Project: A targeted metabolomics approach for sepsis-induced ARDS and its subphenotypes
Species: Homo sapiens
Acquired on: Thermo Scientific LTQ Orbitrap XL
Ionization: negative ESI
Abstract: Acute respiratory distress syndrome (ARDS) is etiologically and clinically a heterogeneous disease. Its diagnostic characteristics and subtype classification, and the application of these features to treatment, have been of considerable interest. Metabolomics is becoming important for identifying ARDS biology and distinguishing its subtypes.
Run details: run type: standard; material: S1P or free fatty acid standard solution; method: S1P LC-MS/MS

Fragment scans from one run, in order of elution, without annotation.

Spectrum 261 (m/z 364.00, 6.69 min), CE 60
# peak_mz | Height
77.20 | 7
77.21 | 8
77.22 | 7
78.96 | 18
92.93 | 14
93.42 | 10
93.44 | 7
101.39 | 7
101.41 | 8
102.96 | 11
105.70 | 12
115.32 | 8
115.34 | 13
115.36 | 9
145.94 | 7
145.97 | 12
146.00 | 7
158.98 | 26
164.93 | 10
307.12 | 100
349.17 | 60
364.22 | 56

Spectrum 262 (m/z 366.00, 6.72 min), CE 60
# peak_mz | Height
77.21 | 7
78.96 | 28
92.93 | 13
93.42 | 6
94.93 | 8
102.96 | 11
105.69 | 7
105.70 | 10
115.31 | 6
115.33 | 8
115.34 | 10
115.35 | 6
115.36 | 6
145.97 | 7
145.98 | 10
190.66 | 6
307.12 | 100
308.12 | 9
309.12 | 9
349.17 | 50
364.22 | 47
366.24 | 43

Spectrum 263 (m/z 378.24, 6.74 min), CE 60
# peak_mz | Height
77.19 | 3
77.21 | 3
77.22 | 3
78.96 | 39
93.41 | 3
93.42 | 3
93.44 | 3
101.38 | 3
104.95 | 3
105.67 | 3
105.70 | 4
115.31 | 3
115.33 | 5
115.35 | 4
145.94 | 3
145.97 | 4
146.00 | 3
168.99 | 3
174.96 | 25
311.17 | 4
373.68 | 3
378.24 | 100

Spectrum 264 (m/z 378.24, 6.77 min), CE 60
# peak_mz | Height
66.05 | 2
77.20 | 2
77.21 | 3
77.22 | 3
78.96 | 52
93.41 | 2
93.43 | 3
93.44 | 3
101.38 | 3
101.40 | 2
105.69 | 4
115.31 | 3
115.34 | 4
115.36 | 3
145.98 | 4
174.96 | 35
244.96 | 3
311.17 | 5
373.69 | 3
378.24 | 100

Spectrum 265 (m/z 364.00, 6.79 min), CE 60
# peak_mz | Height
77.20 | 10
77.21 | 15
77.22 | 11
78.96 | 22
92.93 | 17
93.41 | 9
93.43 | 15
93.44 | 11
101.39 | 10
101.42 | 9
102.96 | 12
105.70 | 18
115.32 | 12
115.34 | 19
115.36 | 13
145.97 | 18
146.00 | 9
158.98 | 29
164.93 | 11
307.12 | 100
349.17 | 67
364.22 | 60

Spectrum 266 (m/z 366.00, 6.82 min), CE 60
# peak_mz | Height
66.05 | 7
77.20 | 7
78.96 | 33
92.93 | 16
93.42 | 7
94.93 | 10
100.00 | 7
102.96 | 15
105.69 | 7
105.69 | 11
105.70 | 7
115.31 | 9
115.33 | 12
115.36 | 9
145.97 | 11
297.15 | 7
307.12 | 100
308.12 | 8
349.17 | 69
364.22 | 56
366.24 | 56

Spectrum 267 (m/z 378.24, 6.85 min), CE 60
# peak_mz | Height
77.19 | 3
77.20 | 4
77.22 | 4
78.96 | 39
93.42 | 5
93.44 | 4
101.39 | 3
101.42 | 3
104.95 | 3
105.67 | 3
105.69 | 5
115.30 | 4
115.33 | 6
115.35 | 4
145.94 | 3
145.97 | 5
146.00 | 3
168.99 | 3
174.96 | 28
311.17 | 4
373.68 | 3
378.24 | 100

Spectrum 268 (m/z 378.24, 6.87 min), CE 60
# peak_mz | Height
66.05 | 2
77.20 | 3
77.22 | 3
78.96 | 51
93.41 | 3
93.42 | 3
93.44 | 3
100.00 | 2
101.40 | 3
105.70 | 5
105.71 | 3
115.32 | 3
115.34 | 5
115.36 | 4
145.94 | 3
145.98 | 5
174.96 | 37
190.66 | 2
244.96 | 4
311.17 | 7
373.70 | 2
378.24 | 100

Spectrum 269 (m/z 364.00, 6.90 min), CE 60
# peak_mz | Height
77.20 | 9
77.21 | 10
77.23 | 12
78.96 | 20
92.93 | 15
93.43 | 11
93.44 | 11
101.40 | 10
101.43 | 9
102.96 | 15
105.70 | 15
115.33 | 12
115.35 | 16
115.36 | 13
145.95 | 10
145.98 | 16
146.01 | 10
158.98 | 30
164.93 | 11
307.12 | 100
349.17 | 62
364.23 | 63

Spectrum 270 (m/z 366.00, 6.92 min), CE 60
# peak_mz | Height
66.05 | 7
77.20 | 8
77.21 | 8
78.96 | 40
92.93 | 13
93.43 | 9
94.93 | 10
100.00 | 8
102.96 | 13
105.69 | 9
105.70 | 10
115.32 | 7
115.34 | 9
115.34 | 11
115.36 | 8
145.98 | 7
145.98 | 11
307.12 | 100
308.12 | 10
349.17 | 62
364.22 | 56
366.24 | 56

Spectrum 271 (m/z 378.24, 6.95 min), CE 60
# peak_mz | Height
77.20 | 3
77.21 | 3
77.23 | 3
78.96 | 41
93.43 | 3
93.45 | 3
101.40 | 3
104.95 | 3
105.69 | 3
105.70 | 4
105.72 | 3
115.32 | 3
115.34 | 5
115.37 | 4
145.96 | 3
145.98 | 5
146.01 | 3
168.99 | 4
174.96 | 29
311.17 | 4
373.72 | 3
378.24 | 100

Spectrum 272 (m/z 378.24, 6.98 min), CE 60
# peak_mz | Height
77.20 | 3
77.21 | 4
77.22 | 3
78.96 | 47
93.41 | 3
93.43 | 4
93.44 | 4
101.40 | 3
101.42 | 3
105.69 | 5
105.71 | 3
115.32 | 4
115.33 | 6
115.35 | 4
145.94 | 3
145.98 | 6
174.96 | 38
190.66 | 3
244.96 | 5
311.17 | 5
373.69 | 3
378.24 | 100

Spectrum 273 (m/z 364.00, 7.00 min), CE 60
# peak_mz | Height
77.20 | 9
77.22 | 10
78.96 | 17
92.93 | 19
93.41 | 11
93.42 | 11
93.43 | 10
101.39 | 11
102.96 | 14
105.68 | 10
105.69 | 18
105.71 | 9
115.31 | 14
115.34 | 17
115.36 | 12
145.97 | 18
146.00 | 10
158.98 | 32
164.93 | 10
307.12 | 100
349.17 | 63
364.23 | 63

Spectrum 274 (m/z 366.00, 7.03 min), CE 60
# peak_mz | Height
66.05 | 7
77.20 | 8
77.21 | 8
78.96 | 34
92.93 | 19
93.41 | 10
93.42 | 9
93.44 | 8
94.93 | 8
101.38 | 8
101.40 | 7
102.96 | 17
105.69 | 11
115.31 | 11
115.33 | 13
115.35 | 10
145.97 | 13
307.12 | 100
308.12 | 9
349.17 | 56
364.22 | 48
366.24 | 47

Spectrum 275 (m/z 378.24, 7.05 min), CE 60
# peak_mz | Height
77.20 | 3
77.21 | 3
77.22 | 3
78.96 | 41
93.41 | 3
93.43 | 3
93.44 | 3
101.40 | 3
104.95 | 3
105.70 | 5
115.32 | 3
115.34 | 3
115.34 | 5
115.36 | 4
145.98 | 3
145.98 | 5
146.01 | 3
168.99 | 4
174.96 | 32
311.17 | 4
373.71 | 3
378.24 | 100

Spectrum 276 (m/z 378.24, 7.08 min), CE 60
# peak_mz | Height
77.20 | 3
77.21 | 3
77.22 | 3
78.96 | 46
93.41 | 2
93.43 | 3
100.00 | 2
101.43 | 3
105.68 | 3
105.70 | 5
115.33 | 3
115.35 | 5
115.37 | 3
145.98 | 5
174.96 | 36
244.96 | 4
311.17 | 6
373.71 | 3
378.24 | 100

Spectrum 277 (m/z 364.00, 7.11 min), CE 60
# peak_mz | Height
77.20 | 12
77.21 | 13
77.22 | 13
78.96 | 17
92.93 | 16
93.41 | 12
93.43 | 13
93.44 | 12
101.39 | 11
105.70 | 18
105.72 | 11
115.32 | 14
115.34 | 19
115.36 | 15
145.96 | 11
145.98 | 20
146.01 | 12
158.98 | 31
164.93 | 14
307.12 | 100
349.17 | 58
364.22 | 59

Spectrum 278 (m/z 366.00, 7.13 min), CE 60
# peak_mz | Height
77.20 | 10
77.21 | 11
77.22 | 11
78.96 | 35
92.93 | 14
93.41 | 10
93.43 | 12
93.44 | 10
94.93 | 11
101.39 | 9
102.96 | 19
105.70 | 15
115.32 | 12
115.34 | 16
115.36 | 11
145.96 | 10
145.99 | 16
307.12 | 100
308.12 | 9
349.17 | 58
364.22 | 52
366.24 | 57

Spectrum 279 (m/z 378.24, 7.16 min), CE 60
# peak_mz | Height
66.05 | 3
77.21 | 2
77.22 | 3
78.96 | 42
93.42 | 3
93.44 | 3
101.39 | 3
104.95 | 4
105.70 | 3
105.70 | 4
105.71 | 2
115.32 | 3
115.34 | 3
115.34 | 5
115.36 | 4
145.98 | 5
146.01 | 3
168.99 | 3
174.96 | 36
311.17 | 5
373.71 | 3
378.24 | 100

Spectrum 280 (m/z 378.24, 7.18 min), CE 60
# peak_mz | Height
66.05 | 3
77.21 | 3
78.96 | 49
93.42 | 2
93.43 | 3
93.44 | 2
101.43 | 2
105.69 | 2
105.70 | 4
115.34 | 4
115.37 | 3
145.98 | 4
174.96 | 38
190.67 | 3
244.96 | 5
311.17 | 6
373.72 | 3
378.24 | 100

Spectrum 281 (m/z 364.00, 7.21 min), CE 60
# peak_mz | Height
77.21 | 12
77.22 | 13
78.96 | 21
92.93 | 23
93.41 | 11
93.43 | 15
93.45 | 11
101.40 | 12
102.96 | 16
105.70 | 17
105.71 | 11
115.32 | 13
115.35 | 20
115.37 | 15
145.95 | 12
145.98 | 17
146.01 | 11
158.98 | 33
164.93 | 13
307.12 | 100
349.17 | 72
364.23 | 64

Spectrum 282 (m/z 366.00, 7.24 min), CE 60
# peak_mz | Height
77.21 | 12
77.22 | 10
78.96 | 31
92.93 | 18
93.43 | 14
93.44 | 11
94.93 | 10
101.39 | 11
101.42 | 10
102.96 | 17
105.70 | 16
115.32 | 10
115.34 | 19
115.36 | 13
145.95 | 10
145.98 | 18
146.00 | 10
307.12 | 100
308.12 | 10
349.17 | 58
364.22 | 54
366.24 | 60

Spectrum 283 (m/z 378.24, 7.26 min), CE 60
# peak_mz | Height
77.21 | 3
77.22 | 3
78.96 | 40
93.43 | 4
93.44 | 4
101.41 | 3
104.95 | 5
105.70 | 5
115.31 | 3
115.32 | 3
115.34 | 5
115.36 | 4
145.95 | 3
145.98 | 5
146.01 | 4
174.96 | 33
311.17 | 5
373.71 | 3
378.24 | 100

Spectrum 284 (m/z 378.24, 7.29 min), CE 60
# peak_mz | Height
66.05 | 3
77.22 | 3
77.23 | 3
78.96 | 49
93.44 | 3
93.44 | 3
93.45 | 3
101.44 | 3
105.71 | 4
105.71 | 4
115.32 | 3
115.35 | 5
115.36 | 5
115.37 | 3
115.38 | 4
145.96 | 3
145.99 | 4
146.00 | 5
174.96 | 40
244.96 | 5
311.17 | 5
378.24 | 100

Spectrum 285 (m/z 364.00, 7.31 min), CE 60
# peak_mz | Height
77.22 | 14
78.96 | 20
86.35 | 11
92.93 | 25
93.42 | 12
93.43 | 16
93.45 | 12
101.40 | 13
101.43 | 13
102.96 | 18
105.70 | 20
105.72 | 12
115.32 | 14
115.34 | 20
115.36 | 17
145.95 | 11
145.99 | 21
158.98 | 39
164.93 | 13
307.12 | 100
349.17 | 60
364.22 | 64

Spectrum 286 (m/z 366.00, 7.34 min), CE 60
# peak_mz | Height
66.05 | 9
77.21 | 8
78.96 | 40
92.93 | 20
93.43 | 9
94.93 | 11
102.96 | 15
105.69 | 8
105.70 | 12
115.32 | 9
115.33 | 8
115.34 | 10
115.34 | 12
145.97 | 8
145.98 | 13
145.98 | 11
160.84 | 9
307.12 | 100
308.12 | 8
349.17 | 59
364.23 | 50
366.24 | 51

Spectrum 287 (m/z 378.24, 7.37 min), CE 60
# peak_mz | Height
77.20 | 3
78.96 | 46
93.41 | 3
93.43 | 3
100.00 | 3
101.39 | 3
104.95 | 5
105.70 | 4
115.34 | 4
115.36 | 3
145.97 | 4
168.99 | 3
174.96 | 37
311.17 | 5
378.24 | 100

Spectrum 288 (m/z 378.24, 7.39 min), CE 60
# peak_mz | Height
66.05 | 2
77.21 | 3
78.96 | 42
93.42 | 3
93.44 | 3
100.00 | 3
101.39 | 2
105.68 | 3
105.69 | 4
115.32 | 3
115.33 | 5
115.35 | 3
115.36 | 2
145.94 | 3
145.97 | 4
146.00 | 2
174.96 | 44
244.96 | 7
311.17 | 6
373.69 | 2
378.24 | 100

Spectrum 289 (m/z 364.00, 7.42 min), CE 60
# peak_mz | Height
66.05 | 10
77.20 | 9
77.21 | 10
78.96 | 20
92.93 | 22
93.42 | 11
101.39 | 10
102.96 | 16
105.70 | 16
115.32 | 12
115.34 | 10
115.34 | 16
115.36 | 10
145.95 | 10
145.98 | 17
146.01 | 8
158.98 | 43
164.93 | 10
297.15 | 8
307.12 | 100
349.17 | 60
364.23 | 62

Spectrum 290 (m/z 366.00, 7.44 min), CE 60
# peak_mz | Height
77.20 | 13
77.21 | 13
77.22 | 13
78.96 | 35
92.93 | 17
93.42 | 13
93.43 | 14
94.93 | 12
101.40 | 13
101.43 | 11
102.96 | 17
105.70 | 17
115.32 | 11
115.34 | 20
115.36 | 14
145.95 | 11
145.98 | 17
146.01 | 11
307.12 | 100
349.17 | 53
364.23 | 48
366.24 | 43

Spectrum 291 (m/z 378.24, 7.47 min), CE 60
# peak_mz | Height
66.05 | 3
77.20 | 4
77.22 | 4
78.96 | 40
93.43 | 4
93.44 | 3
101.41 | 3
104.95 | 4
105.70 | 4
105.70 | 4
105.72 | 3
115.32 | 4
115.34 | 3
115.34 | 5
115.36 | 4
145.97 | 4
145.98 | 5
168.99 | 4
174.96 | 40
311.17 | 5
373.70 | 3
378.24 | 100

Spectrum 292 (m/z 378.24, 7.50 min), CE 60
# peak_mz | Height
66.05 | 3
77.21 | 3
78.96 | 47
93.43 | 4
100.00 | 3
105.69 | 3
105.70 | 4
105.70 | 3
108.03 | 3
115.33 | 3
115.34 | 3
115.34 | 4
115.35 | 3
115.36 | 3
145.97 | 4
145.98 | 4
145.98 | 3
174.96 | 43
244.96 | 5
311.17 | 6
373.71 | 3
378.24 | 100

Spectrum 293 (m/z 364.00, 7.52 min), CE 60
# peak_mz | Height
77.20 | 10
77.21 | 13
77.22 | 11
78.96 | 21
92.93 | 20
93.42 | 16
93.44 | 10
101.39 | 12
101.42 | 9
102.96 | 16
105.70 | 21
115.32 | 13
115.34 | 21
115.36 | 13
145.95 | 10
145.98 | 21
146.01 | 11
158.98 | 33
164.93 | 13
307.12 | 100
349.17 | 59
364.22 | 58

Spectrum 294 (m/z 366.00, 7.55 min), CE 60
# peak_mz | Height
77.20 | 12
77.21 | 12
77.22 | 12
78.96 | 34
92.93 | 15
93.42 | 11
94.93 | 11
101.40 | 11
102.96 | 24
105.68 | 11
105.70 | 19
105.72 | 11
115.32 | 15
115.34 | 19
115.36 | 12
145.98 | 17
146.01 | 11
307.12 | 100
308.12 | 12
349.17 | 59
364.22 | 55
366.24 | 52

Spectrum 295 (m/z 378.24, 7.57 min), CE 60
# peak_mz | Height
77.20 | 4
77.21 | 4
77.22 | 4
78.96 | 42
93.41 | 4
93.43 | 5
93.44 | 4
101.39 | 4
101.42 | 4
104.95 | 5
105.69 | 6
105.71 | 4
115.32 | 5
115.34 | 6
115.36 | 5
145.98 | 6
146.01 | 4
168.99 | 4
174.96 | 40
311.17 | 6
373.70 | 4
378.24 | 100

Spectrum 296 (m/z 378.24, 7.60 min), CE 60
# peak_mz | Height
66.05 | 3
77.21 | 3
77.22 | 3
78.96 | 46
93.41 | 3
93.42 | 3
93.43 | 4
93.44 | 3
100.00 | 3
101.39 | 3
105.70 | 5
115.32 | 3
115.33 | 3
115.34 | 6
115.36 | 4
145.96 | 3
145.98 | 5
174.96 | 47
244.96 | 6
311.17 | 5
373.71 | 3
378.24 | 100

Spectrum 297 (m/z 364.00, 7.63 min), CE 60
# peak_mz | Height
66.05 | 11
77.21 | 10
77.22 | 10
78.96 | 23
92.93 | 22
93.43 | 12
93.44 | 10
100.00 | 10
102.96 | 18
105.70 | 19
105.72 | 11
115.32 | 11
115.33 | 12
115.35 | 18
115.36 | 14
145.98 | 17
146.00 | 10
158.98 | 40
164.93 | 12
307.12 | 100
349.17 | 71
364.22 | 68

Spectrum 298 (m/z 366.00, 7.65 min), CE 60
# peak_mz | Height
66.05 | 8
77.21 | 8
78.96 | 36
92.93 | 18
93.43 | 9
94.93 | 15
102.96 | 20
105.70 | 13
106.07 | 8
115.33 | 9
115.34 | 12
115.35 | 12
115.37 | 9
115.37 | 9
145.98 | 15
160.84 | 8
297.15 | 8
307.12 | 100
308.12 | 8
349.17 | 60
364.23 | 51
366.24 | 48

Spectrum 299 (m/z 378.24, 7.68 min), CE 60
# peak_mz | Height
77.20 | 4
77.21 | 4
77.22 | 4
78.96 | 41
93.41 | 4
93.43 | 5
93.44 | 3
101.40 | 4
101.43 | 3
104.95 | 4
105.70 | 6
115.32 | 4
115.34 | 6
115.36 | 4
145.96 | 3
145.98 | 6
146.01 | 4
168.99 | 4
174.96 | 40
311.17 | 5
373.71 | 4
378.24 | 100

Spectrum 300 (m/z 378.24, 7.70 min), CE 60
# peak_mz | Height
66.05 | 3
77.20 | 4
77.22 | 3
78.96 | 48
93.41 | 3
93.43 | 3
93.44 | 3
100.00 | 3
101.39 | 4
105.68 | 4
105.70 | 6
115.32 | 4
115.34 | 5
115.36 | 4
145.95 | 4
145.98 | 6
146.00 | 4
174.96 | 47
244.96 | 8
311.17 | 6
373.70 | 3
378.24 | 100

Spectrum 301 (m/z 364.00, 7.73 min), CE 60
# peak_mz | Height
77.20 | 10
77.21 | 10
77.22 | 11
78.96 | 23
92.93 | 26
93.43 | 12
93.44 | 12
101.39 | 12
102.96 | 15
105.70 | 19
115.32 | 13
115.34 | 12
115.34 | 19
115.36 | 15
145.96 | 11
145.98 | 20
158.98 | 39
164.93 | 10
166.92 | 10
307.12 | 100
349.17 | 59
364.22 | 58

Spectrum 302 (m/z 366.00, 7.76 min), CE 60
# peak_mz | Height
77.21 | 14
77.23 | 12
78.96 | 30
92.93 | 22
93.41 | 11
93.43 | 16
93.44 | 12
94.93 | 14
101.40 | 12
101.43 | 12
102.96 | 19
105.70 | 21
115.32 | 14
115.34 | 23
115.36 | 14
145.96 | 12
145.99 | 21
307.12 | 100
308.12 | 13
349.17 | 60
364.22 | 62
366.24 | 52

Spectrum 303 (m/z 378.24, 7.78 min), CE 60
# peak_mz | Height
77.20 | 3
77.21 | 4
77.22 | 3
78.96 | 39
93.42 | 4
93.44 | 4
101.40 | 3
101.42 | 3
104.95 | 4
105.68 | 3
105.69 | 6
105.70 | 4
115.32 | 3
115.34 | 6
115.34 | 3
115.36 | 4
145.97 | 6
146.00 | 3
168.99 | 4
174.96 | 39
311.17 | 4
378.24 | 100

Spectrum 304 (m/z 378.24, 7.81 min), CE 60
# peak_mz | Height
77.21 | 4
77.22 | 4
77.23 | 4
78.96 | 47
93.42 | 4
93.43 | 5
93.44 | 4
101.43 | 3
105.70 | 7
105.72 | 4
115.32 | 4
115.35 | 7
115.37 | 5
145.95 | 4
145.99 | 7
146.02 | 4
174.96 | 48
244.96 | 7
311.17 | 6
373.72 | 4
378.24 | 100

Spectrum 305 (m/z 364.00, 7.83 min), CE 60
# peak_mz | Height
77.22 | 11
77.22 | 11
78.96 | 20
92.93 | 25
93.43 | 13
93.44 | 10
101.40 | 10
102.96 | 20
105.70 | 15
105.71 | 15
115.35 | 16
115.35 | 13
115.37 | 12
145.99 | 16
146.00 | 12
146.02 | 11
158.98 | 43
164.93 | 11
166.92 | 11
307.12 | 100
349.17 | 67
364.23 | 70

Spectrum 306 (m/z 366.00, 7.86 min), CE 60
# peak_mz | Height
77.23 | 9
78.96 | 27
92.93 | 20
93.43 | 10
93.45 | 9
94.93 | 16
100.00 | 8
101.40 | 9
102.96 | 24
105.70 | 15
115.34 | 16
115.37 | 11
145.96 | 9
145.99 | 15
146.02 | 9
307.12 | 100
308.12 | 10
309.12 | 10
349.17 | 59
364.22 | 59
366.24 | 49

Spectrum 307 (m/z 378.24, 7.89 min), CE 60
# peak_mz | Height
77.20 | 4
77.21 | 5
77.23 | 5
78.96 | 39
93.42 | 4
93.43 | 6
93.45 | 5
101.40 | 5
101.43 | 4
104.95 | 6
105.70 | 8
115.33 | 5
115.35 | 7
115.37 | 5
145.96 | 4
145.99 | 8
146.02 | 4
168.99 | 4
174.96 | 42
311.17 | 5
373.73 | 4
378.24 | 100

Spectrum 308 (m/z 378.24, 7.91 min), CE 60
# peak_mz | Height
66.05 | 3
77.21 | 3
77.22 | 4
78.96 | 45
93.41 | 3
93.43 | 4
93.44 | 3
101.43 | 3
105.70 | 6
105.70 | 4
115.32 | 4
115.34 | 5
115.35 | 4
115.36 | 4
145.98 | 6
145.99 | 3
146.01 | 3
174.96 | 45
244.96 | 6
311.17 | 6
373.71 | 3
378.24 | 100

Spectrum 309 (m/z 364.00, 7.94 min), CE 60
# peak_mz | Height
77.21 | 10
77.22 | 10
77.23 | 10
78.96 | 14
92.93 | 25
93.42 | 10
93.44 | 12
101.40 | 13
102.96 | 20
105.70 | 12
105.71 | 12
115.33 | 11
115.35 | 11
115.36 | 15
115.37 | 10
145.98 | 11
145.99 | 15
158.98 | 37
164.93 | 12
307.12 | 100
349.17 | 54
364.22 | 61

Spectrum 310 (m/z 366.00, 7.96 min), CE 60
# peak_mz | Height
66.05 | 10
77.22 | 11
77.23 | 10
78.96 | 34
92.93 | 18
93.44 | 12
93.45 | 10
94.93 | 18
101.40 | 10
102.96 | 23
105.71 | 18
115.33 | 11
115.35 | 18
115.37 | 13
145.99 | 17
146.02 | 11
307.12 | 100
308.12 | 11
349.17 | 67
364.22 | 47
366.24 | 48

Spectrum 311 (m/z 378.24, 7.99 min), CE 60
# peak_mz | Height
77.20 | 4
77.22 | 5
77.23 | 4
78.96 | 40
93.42 | 4
93.43 | 5
93.44 | 4
101.40 | 4
101.43 | 4
104.95 | 4
105.70 | 7
105.72 | 4
115.32 | 5
115.35 | 7
115.37 | 5
145.96 | 4
145.99 | 7
146.02 | 4
174.96 | 39
311.17 | 5
373.73 | 4
378.24 | 100

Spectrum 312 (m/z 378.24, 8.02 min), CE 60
# peak_mz | Height
77.21 | 4
77.22 | 4
77.23 | 4
78.96 | 42
93.42 | 4
93.44 | 5
93.45 | 3
100.00 | 3
101.41 | 3
105.71 | 6
105.72 | 4
115.34 | 4
115.35 | 7
115.37 | 5
145.96 | 3
145.99 | 7
146.02 | 3
174.96 | 47
244.96 | 6
311.17 | 5
373.75 | 4
378.24 | 100

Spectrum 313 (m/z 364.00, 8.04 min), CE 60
# peak_mz | Height
77.21 | 11
77.22 | 15
77.23 | 15
78.96 | 18
92.93 | 17
93.42 | 13
93.44 | 16
93.45 | 13
101.40 | 11
101.43 | 11
102.96 | 19
105.70 | 20
115.35 | 22
115.37 | 14
145.99 | 20
146.02 | 11
158.98 | 39
164.93 | 13
190.68 | 10
307.12 | 100
349.17 | 49
364.22 | 50

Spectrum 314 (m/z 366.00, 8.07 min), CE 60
# peak_mz | Height
77.20 | 10
77.21 | 13
77.22 | 13
78.96 | 41
92.93 | 21
93.43 | 15
93.44 | 12
94.93 | 10
101.40 | 12
101.43 | 11
102.96 | 23
105.70 | 17
115.32 | 11
115.34 | 19
115.36 | 14
145.96 | 11
145.98 | 18
146.01 | 11
307.12 | 100
349.17 | 64
364.22 | 53
366.24 | 52

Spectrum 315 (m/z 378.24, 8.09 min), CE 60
# peak_mz | Height
66.05 | 3
77.21 | 4
77.22 | 4
78.96 | 37
93.42 | 4
93.43 | 4
100.00 | 3
101.39 | 3
101.42 | 3
104.95 | 5
105.70 | 7
115.31 | 4
115.33 | 7
115.35 | 5
145.97 | 6
146.00 | 4
168.99 | 3
174.96 | 39
190.66 | 3
311.17 | 6
373.69 | 3
378.24 | 100

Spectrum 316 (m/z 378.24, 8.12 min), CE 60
# peak_mz | Height
77.19 | 5
77.21 | 5
77.22 | 5
78.96 | 48
93.42 | 5
93.44 | 4
101.39 | 5
101.42 | 4
105.68 | 4
105.70 | 6
105.71 | 4
115.32 | 5
115.34 | 7
115.36 | 6
145.94 | 5
145.97 | 7
146.01 | 4
174.96 | 47
244.96 | 7
311.17 | 6
373.70 | 4
378.24 | 100

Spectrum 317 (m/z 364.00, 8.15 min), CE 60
# peak_mz | Height
77.22 | 16
78.96 | 14
92.93 | 26
93.42 | 11
93.43 | 15
93.45 | 13
101.41 | 12
101.43 | 11
102.96 | 16
105.68 | 12
105.70 | 20
105.72 | 13
115.33 | 16
115.35 | 21
115.37 | 18
145.98 | 22
146.01 | 14
158.98 | 40
164.93 | 15
307.12 | 100
349.17 | 59
364.23 | 58

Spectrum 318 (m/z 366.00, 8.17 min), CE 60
# peak_mz | Height
77.22 | 9
78.96 | 35
92.93 | 20
93.42 | 9
93.43 | 11
93.44 | 9
94.93 | 9
101.39 | 9
102.96 | 23
105.68 | 9
105.70 | 13
115.33 | 12
115.35 | 15
115.36 | 12
145.96 | 10
145.99 | 16
146.01 | 11
307.12 | 100
308.12 | 10
349.17 | 59
364.23 | 50
366.24 | 44

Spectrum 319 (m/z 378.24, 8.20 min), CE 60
# peak_mz | Height
77.20 | 4
77.21 | 6
77.23 | 4
78.96 | 38
93.41 | 4
93.43 | 5
93.44 | 4
101.40 | 4
101.43 | 4
104.95 | 6
105.70 | 8
115.32 | 5
115.35 | 8
115.37 | 5
145.96 | 4
145.99 | 8
146.02 | 4
174.96 | 43
190.67 | 4
311.17 | 5
373.72 | 4
378.24 | 100

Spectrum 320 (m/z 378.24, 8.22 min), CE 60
# peak_mz | Height
66.05 | 3
77.21 | 4
77.22 | 4
78.96 | 47
93.42 | 5
100.00 | 3
101.39 | 3
105.70 | 6
105.72 | 4
115.32 | 3
115.34 | 7
115.36 | 5
145.97 | 7
146.00 | 4
174.96 | 54
190.66 | 3
244.96 | 8
311.17 | 6
373.69 | 4
378.24 | 100

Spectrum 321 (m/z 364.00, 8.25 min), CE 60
# peak_mz | Height
66.05 | 11
77.20 | 12
77.21 | 12
77.22 | 12
78.96 | 19
92.93 | 24
93.42 | 14
100.00 | 10
101.39 | 11
102.96 | 16
105.70 | 11
105.70 | 14
115.32 | 11
115.33 | 13
115.34 | 16
115.36 | 13
145.97 | 15
158.98 | 42
164.93 | 12
307.12 | 100
349.17 | 65
364.23 | 69

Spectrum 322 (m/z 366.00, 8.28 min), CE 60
# peak_mz | Height
77.21 | 12
77.22 | 13
78.96 | 37
92.93 | 25
93.41 | 12
93.43 | 13
93.44 | 13
101.40 | 12
102.96 | 23
105.68 | 12
105.70 | 19
105.71 | 11
115.32 | 15
115.34 | 19
115.36 | 16
145.95 | 13
145.98 | 19
146.01 | 13
307.12 | 100
349.17 | 59
364.23 | 54
366.24 | 53

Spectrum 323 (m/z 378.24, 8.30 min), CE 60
# peak_mz | Height
77.20 | 4
77.21 | 5
77.23 | 6
78.96 | 40
93.42 | 5
93.43 | 5
93.44 | 5
101.41 | 5
104.95 | 5
105.68 | 4
105.70 | 7
115.32 | 5
115.35 | 8
115.37 | 6
145.96 | 4
145.99 | 7
146.01 | 5
168.99 | 4
174.96 | 40
311.17 | 5
373.71 | 4
378.24 | 100
